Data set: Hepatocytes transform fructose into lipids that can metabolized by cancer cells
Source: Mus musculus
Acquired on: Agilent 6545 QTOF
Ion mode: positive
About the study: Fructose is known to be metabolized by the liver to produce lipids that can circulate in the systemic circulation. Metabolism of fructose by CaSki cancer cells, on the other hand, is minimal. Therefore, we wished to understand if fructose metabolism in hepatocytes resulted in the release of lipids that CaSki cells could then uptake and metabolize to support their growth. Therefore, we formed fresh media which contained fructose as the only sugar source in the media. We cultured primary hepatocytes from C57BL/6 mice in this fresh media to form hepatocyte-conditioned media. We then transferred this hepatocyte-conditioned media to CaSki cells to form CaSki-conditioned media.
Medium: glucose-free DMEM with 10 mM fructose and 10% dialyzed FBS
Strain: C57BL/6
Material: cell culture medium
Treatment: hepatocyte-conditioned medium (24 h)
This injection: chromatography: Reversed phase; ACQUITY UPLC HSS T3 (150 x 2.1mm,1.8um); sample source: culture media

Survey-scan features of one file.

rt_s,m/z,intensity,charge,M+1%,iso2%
446,675.3,1.3e3,1,42,-
446,654.3,6.6e4,1,29,5
446,724.4,2.8e4,1,35,8
446,738.4,1.4e4,1,41,9
446,659.3,6.0e3,1,35,8
446,681.3,3.7e3,1,35,9
451,234.2,7.1e2,-,-,-
455,396.9,1.9e3,-,-,-
457,748.8,8.5e2,-,-,-
466,792.8,7.6e2,-,-,-
474,748.8,7.5e2,-,-,-
476,440.4,1.3e3,-,-,-
480,440.4,8.3e3,-,-,-
482,440.4,8.5e3,1,27,7
484,441.4,9.2e2,-,-,-
486,354.3,1.0e3,-,-,-
493,748.8,8.5e2,-,-,-
496,298.3,6.4e2,-,-,-
499,270.3,7.1e2,-,-,-
509,563.6,6.6e2,-,-,-
521,283.3,1.8e3,-,-,-
524,623.5,7.4e2,-,-,-
524,748.8,6.7e2,-,-,-
528,601.4,7.7e2,-,-,-
530,326.3,8.6e2,-,-,-
532,430.4,8.9e2,-,-,-
532,579.9,6.6e2,-,-,-
533,579.4,7.4e2,-,-,-
534,226.2,8.7e2,-,-,-
535,175.1,9.1e2,-,-,-
535,473.4,6.5e3,1,30,-
535,408.3,4.3e3,1,21,-
535,228.2,2.9e3,1,18,-
535,193.2,1.1e3,-,-,-
535,250.2,8.7e2,-,-,-
535,221.2,6.5e2,-,-,-
536,283.3,1.8e3,-,-,-
536,487.4,1.8e3,1,36,-
536,430.4,1.8e3,-,-,-
536,424.3,1.2e3,-,-,-
536,211.2,9.1e2,-,-,-
544,748.8,6.0e2,-,-,-
547,792.8,7.6e2,-,-,-
548,748.8,7.1e2,-,-,-
551,513.4,6.5e2,-,-,-
552,283.3,1.8e3,-,-,-
555,491.4,6.0e2,-,-,-
567,175.1,7.5e2,-,-,-
568,408.3,2.8e3,1,25,-
568,193.2,8.2e2,-,-,-
568,244.2,8.0e2,-,-,-
568,250.2,7.7e2,-,-,-
568,211.2,6.5e2,-,-,-
568,473.4,5.4e3,1,43,-
568,221.2,7.3e2,-,-,-
569,228.2,2.1e3,-,-,-
569,430.4,1.6e3,1,30,-
569,424.3,1.0e3,-,-,-
569,198.2,6.7e2,-,-,-
569,487.4,1.5e3,-,-,-
582,748.8,6.7e2,-,-,-
584,748.8,6.6e2,-,-,-
593,792.8,7.9e2,-,-,-
596,748.8,6.5e2,-,-,-
599,792.8,7.6e2,-,-,-
610,563.6,7.1e2,-,-,-
611,792.8,7.5e2,-,-,-
612,594.8,1.5e3,-,-,-
612,430.4,1.1e3,-,-,-
612,770.8,7.5e2,-,-,-
613,282.3,1.5e4,1,19,-
613,304.3,2.5e3,1,22,16
614,256.3,2.7e3,-,-,-
614,280.3,1.3e3,1,23,-
614,301.2,6.3e2,-,-,-
615,284.3,4.6e3,1,21,-
615,770.8,6.6e2,-,-,-
615,814.8,6.6e2,-,-,-
616,408.3,7.9e2,-,-,-
616,747.5,8.4e2,-,-,-
616,748.0,6.1e2,-,-,-
617,770.8,7.6e2,-,-,-
617,792.8,6.9e2,-,-,-
621,418.9,1.8e3,-,-,-
622,726.0,8.0e2,-,-,-
623,725.5,9.7e2,-,-,-
624,638.8,7.8e2,-,-,-
626,703.5,1.2e3,1,58,-
626,704.0,1.0e3,-,-,-
632,792.8,6.8e2,-,-,-
632,681.5,1.7e3,-,-,-
632,682.0,1.2e3,-,-,-
635,310.3,7.3e3,1,22,-
637,660.0,1.4e3,-,-,-
637,660.5,9.5e2,-,-,-
639,659.5,1.4e3,-,-,-
640,792.8,6.6e2,-,-,-
643,638.0,1.2e3,-,-,-
644,637.5,1.7e3,-,-,-
648,615.5,1.8e3,-,-,-
649,616.0,1.1e3,-,-,-
649,616.5,7.1e2,-,-,-
654,593.4,1.7e3,1,33,-
655,593.9,1.2e3,-,-,-
658,310.3,2.9e3,1,27,-
659,571.4,1.7e3,1,45,-
659,571.9,1.4e3,-,-,-
661,298.3,1.5e3,1,21,-
661,468.4,5.2e3,1,28,6
666,336.3,3.6e3,1,30,-
666,549.9,1.0e3,-,-,-
666,549.4,1.9e3,1,29,-
668,616.8,1.0e3,-,-,-
672,792.8,6.5e2,-,-,-
673,527.4,1.5e3,1,37,-
674,527.9,1.2e3,-,-,-
674,1036.8,6.0e2,1,79,-
679,505.9,6.1e2,-,-,-
679,505.4,9.9e2,-,-,-
679,992.7,7.1e2,1,71,-
681,336.3,6.4e2,-,-,-
686,440.9,1.6e3,-,-,-
686,948.7,1.0e3,1,63,-
686,483.4,8.4e2,1,51,-
688,283.3,1.1e3,-,-,-
694,904.7,1.1e3,1,50,-
695,276.3,6.3e2,-,-,-
696,413.3,9.3e2,-,-,-
696,458.4,8.6e2,-,-,-
696,391.3,7.4e2,-,-,-
698,478.4,1.2e3,1,34,-
702,860.7,1.2e3,1,72,-
709,816.6,1.4e3,1,38,-
710,536.4,8.7e2,-,-,-
710,409.3,8.5e2,-,-,-
711,371.3,6.2e3,1,25,-
711,458.4,3.0e3,1,24,-
711,472.4,9.0e2,-,-,-
711,393.3,6.1e3,1,23,5
714,336.3,6.1e2,-,-,-
718,772.6,1.5e3,1,45,-
728,728.6,1.2e3,1,50,-
731,283.3,1.0e3,-,-,-
732,1094.6,7.1e2,-,-,-
733,1094.9,9.6e2,-,-,-
733,1094.7,8.4e2,-,-,-
736,684.6,1.6e3,-,-,-
737,417.2,7.2e2,-,-,-
739,1095.1,7.2e2,-,-,-
739,1095.3,6.1e2,-,-,-
740,724.4,2.8e3,-,-,-
742,708.4,1.1e5,1,33,6
742,722.4,6.5e4,1,34,6
742,638.3,2.4e4,1,32,5
742,621.3,2.2e4,1,32,6
742,736.4,3.6e3,1,41,16
742,659.3,3.1e3,1,37,16
742,665.3,2.7e3,1,39,-
742,679.4,6.6e2,1,60,-
742,643.3,1.5e4,1,34,7
742,694.4,1.2e3,1,39,-
746,640.5,1.6e3,-,-,-
748,641.5,7.1e2,-,-,-
751,540.4,3.1e3,1,36,-
758,596.5,1.6e3,1,37,-
759,712.5,6.5e2,-,-,-
761,284.3,9.9e2,-,-,-
761,312.3,8.7e3,1,23,-
761,283.3,1.7e3,-,-,-
762,334.3,1.8e3,1,26,-
762,280.3,1.0e3,-,-,-
762,304.3,2.8e3,1,17,-
763,408.3,6.0e2,-,-,-
765,660.8,6.6e2,-,-,-
767,619.6,2.5e3,1,47,-
767,202.9,9.6e2,-,-,-
767,678.7,1.5e3,-,-,-
768,536.4,1.1e3,1,48,-
769,698.7,2.3e3,1,24,-
769,268.3,1.3e3,-,-,-
769,220.9,2.9e3,-,-,-
769,382.4,2.0e3,1,27,-
769,198.2,1.7e3,-,-,-
769,156.1,1.5e3,-,-,-
770,360.3,1.6e4,1,22,3
770,338.3,5.3e5,1,22,2
770,675.7,2.3e5,1,43,7
770,321.3,6.8e3,1,22,-
770,697.7,4.8e3,-,-,-
770,552.5,1.6e3,-,-,-
770,212.2,1.6e3,-,-,-
770,170.2,1.6e3,-,-,-
770,303.3,1.4e3,-,-,-
770,184.2,1.4e3,-,-,-
770,594.8,8.1e2,-,-,-
771,240.2,1.5e3,1,27,-
771,254.2,1.5e3,1,21,-
771,376.3,1.3e3,-,-,-
771,296.3,9.9e2,-,-,-
771,226.2,1.4e3,-,-,-
772,283.3,9.9e2,-,-,-
782,508.5,9.8e2,1,43,-
782,513.4,6.8e2,-,-,-
792,619.6,9.6e2,-,-,-
792,376.3,7.0e2,-,-,-
793,338.3,8.8e4,1,18,2
793,675.7,9.8e3,1,50,11
793,360.3,3.1e3,1,24,-
793,321.3,1.2e3,1,29,-
794,697.7,1.1e3,1,48,-
796,464.4,7.8e2,-,-,-
796,469.4,8.2e2,-,-,-
798,642.4,2.0e3,1,39,-
798,712.5,2.1e3,1,48,14
807,506.4,1.1e3,-,-,-
810,242.9,2.3e3,-,-,-
814,419.3,8.2e2,-,-,-
816,441.3,8.6e2,-,-,-
825,579.5,6.4e2,-,-,-
851,801.6,5.5e3,1,56,16
851,822.5,5.0e3,1,45,22
851,828.6,9.3e2,1,72,-
852,806.5,1.0e3,1,64,-
852,219.2,8.3e2,-,-,-
852,462.8,1.1e3,-,-,-
870,283.3,8.4e2,-,-,-
888,701.7,9.5e2,1,55,-
888,362.3,8.8e2,-,-,-
889,340.4,2.5e4,1,20,3
889,679.7,1.6e3,1,53,-
889,638.4,8.3e2,-,-,-
890,705.7,6.7e2,1,51,-
891,366.4,7.3e3,1,28,6
891,388.4,9.6e2,-,-,-
893,568.5,1.6e3,1,43,-
897,536.5,6.8e2,1,55,-
897,522.5,1.2e3,1,32,-
899,740.5,1.4e3,1,55,-
899,670.5,1.3e3,1,60,-
901,304.3,9.3e2,-,-,-
903,304.3,8.3e2,-,-,-
911,366.4,1.4e3,1,33,-
922,332.3,7.0e2,-,-,-
922,264.9,1.4e3,-,-,-
923,318.3,1.5e3,1,34,-
954,566.5,5.9e2,-,-,-
954,552.5,1.1e3,1,40,-
955,487.4,6.3e2,-,-,-
979,522.6,8.5e2,1,41,-
984,651.6,1.6e3,1,49,-
996,684.6,3.6e3,1,46,11
996,698.6,1.8e3,1,63,-
997,368.4,1.3e3,1,27,-
997,597.5,1.5e3,1,45,-
1023,486.4,6.1e2,-,-,-
1023,283.3,5.6e3,-,-,-
1024,924.3,6.6e2,-,-,-
1024,1194.8,3.1e3,1,79,29
1024,284.3,2.6e3,-,-,-
1024,281.3,8.8e2,-,-,-
1024,1215.7,8.3e2,1,86,-
1025,780.6,8.4e2,-,-,-
1025,371.3,6.1e2,-,-,-
1026,256.3,5.8e3,1,21,-
1026,265.3,1.1e3,-,-,-
1026,263.2,7.1e2,-,-,-
1026,282.3,3.7e4,1,18,-
1026,280.3,3.8e3,-,-,-
1026,338.3,3.2e3,1,24,-
1026,592.6,2.7e3,1,50,25
1028,385.3,9.1e2,1,41,-
1028,777.5,7.9e2,-,-,-
1028,304.3,7.0e2,-,-,-
1038,617.5,7.0e2,-,-,-
1038,582.5,6.2e2,1,50,-
1050,550.6,3.3e3,1,40,10
1055,497.4,6.6e2,-,-,-
1056,513.4,1.4e3,1,34,-
1066,283.3,8.0e2,-,-,-
1071,643.3,6.1e2,-,-,-
1072,605.3,1.4e4,1,35,7
1079,765.6,7.6e2,-,-,-
1081,764.6,1.3e3,-,-,-
1082,360.4,6.2e2,-,-,-
1083,650.6,7.1e2,1,62,-
1084,563.5,6.4e2,-,-,-
1084,585.4,7.0e2,1,49,-
1086,529.5,6.5e2,-,-,-
1087,696.5,8.2e2,1,50,-
1102,559.5,4.0e3,1,43,13
1102,624.6,4.0e3,1,44,11
1103,537.5,3.5e3,1,38,8
1103,638.7,2.0e3,1,51,-
1103,575.5,6.8e2,1,53,-
1112,514.4,8.1e2,-,-,-
1114,529.5,8.5e2,1,38,-
1114,569.5,1.1e3,1,36,-
1114,585.4,7.7e2,1,43,-
1121,283.3,7.5e2,-,-,-
1126,766.6,3.3e3,-,-,-
1127,753.5,2.1e3,-,-,-
1128,750.6,3.4e5,-,-,-
1129,702.4,1.8e3,1,49,-
1130,1363.9,1.2e3,1,88,-
1130,792.6,1.0e3,-,-,-
1131,750.6,4.7e5,1,53,10
1131,764.6,3.0e5,1,48,9
1131,663.5,1.1e5,1,38,7
1131,685.4,3.9e4,1,38,8
1131,680.5,2.5e4,1,41,9
1131,778.6,1.7e4,1,48,12
1131,1347.9,8.0e3,1,89,-
1131,707.5,5.5e3,1,46,14
1131,736.5,4.2e3,1,52,13
1131,1342.9,2.0e3,1,100,-
1131,721.5,2.0e3,1,68,20
1132,793.6,6.3e2,-,-,-
1133,701.4,4.2e3,-,-,-
1148,766.6,6.8e2,-,-,-
1150,512.4,4.1e3,1,34,-
1168,227.0,8.3e2,-,-,-
1168,565.6,2.9e3,-,-,-
1169,587.5,3.6e3,-,-,-
1170,565.6,3.2e3,1,41,-
1170,666.7,2.0e3,1,47,-
1171,652.7,3.6e3,1,53,-
1171,588.6,1.5e3,-,-,-
1179,283.3,7.8e2,-,-,-
1185,591.5,8.4e2,1,35,-
1193,684.2,7.7e2,-,-,-
1199,219.2,1.9e3,-,-,-
1199,571.4,2.0e3,1,37,-
1200,167.1,1.1e3,-,-,-
1200,419.4,1.2e4,1,27,4
1200,575.5,9.5e2,-,-,-
1200,205.1,8.7e2,-,-,-
1200,618.6,6.8e2,-,-,-
1201,548.5,2.4e5,1,32,5
1201,475.4,3.1e4,1,29,5
1201,553.5,1.6e4,1,35,7
1201,569.4,1.6e4,1,33,-
1201,531.5,2.8e3,1,45,-
1201,163.1,3.2e3,1,20,-
1202,402.4,6.8e2,-,-,-
1205,283.3,8.0e2,-,-,-
1223,529.5,1.7e3,1,35,-
1227,615.6,1.1e3,1,48,-
1228,593.6,7.4e2,-,-,-
1228,680.7,1.0e3,1,54,-
1235,671.5,9.4e2,1,44,-
1239,619.5,1.3e3,1,40,-
1246,758.2,2.1e3,1,77,20
1246,760.2,1.2e3,1,46,-
1264,807.6,1.6e3,-,-,-
1264,705.5,8.4e2,-,-,-
1265,727.5,1.2e3,-,-,-
1265,793.6,2.9e3,1,27,-
1267,792.6,5.4e3,-,-,-
1268,806.6,3.3e3,-,-,-
1269,808.6,7.7e2,-,-,-
1272,727.6,9.2e2,-,-,-
1274,749.5,1.3e3,-,-,-
1276,283.3,8.0e2,-,-,-
1278,703.6,1.2e3,1,59,-
1282,647.5,1.0e4,1,46,-
1286,647.6,9.0e2,1,44,-
1290,832.2,3.2e3,1,82,-
1290,859.3,1.5e3,1,79,-
1290,834.2,2.3e3,1,56,23
1290,861.3,1.3e3,1,45,26
1318,283.3,8.0e2,-,-,-
1323,906.3,1.8e3,-,-,-
1323,933.3,1.5e3,1,90,-
1324,907.3,1.7e3,1,84,-
1324,935.3,1.4e3,1,50,-
1324,712.6,6.8e2,-,-,-
1325,283.3,7.7e2,-,-,-
1325,711.6,1.2e3,-,-,-
1331,724.7,6.2e2,-,-,-
1336,687.6,9.5e2,1,49,-
1337,757.6,1.2e3,-,-,-
1337,679.6,9.6e2,-,-,-
1338,735.6,1.6e3,1,55,18
1339,758.6,6.2e2,-,-,-
1350,980.3,1.0e3,1,79,-
1350,982.3,9.0e2,1,57,-
1351,1008.3,1.0e3,1,94,-
1351,1007.3,1.0e3,-,-,-
1351,685.6,9.6e2,1,44,-
1352,750.7,1.7e3,1,51,-
1353,764.7,7.0e2,-,-,-
1358,689.6,6.7e2,-,-,-
1361,383.3,1.5e3,1,26,-
1365,283.3,8.9e2,-,-,-
1366,766.7,1.1e3,-,-,-
1368,752.7,2.7e3,1,51,16
1369,687.6,1.4e3,1,53,-
1369,767.7,6.9e2,-,-,-
1372,1055.3,1.1e3,1,75,-
1373,1081.3,1.0e3,-,-,-
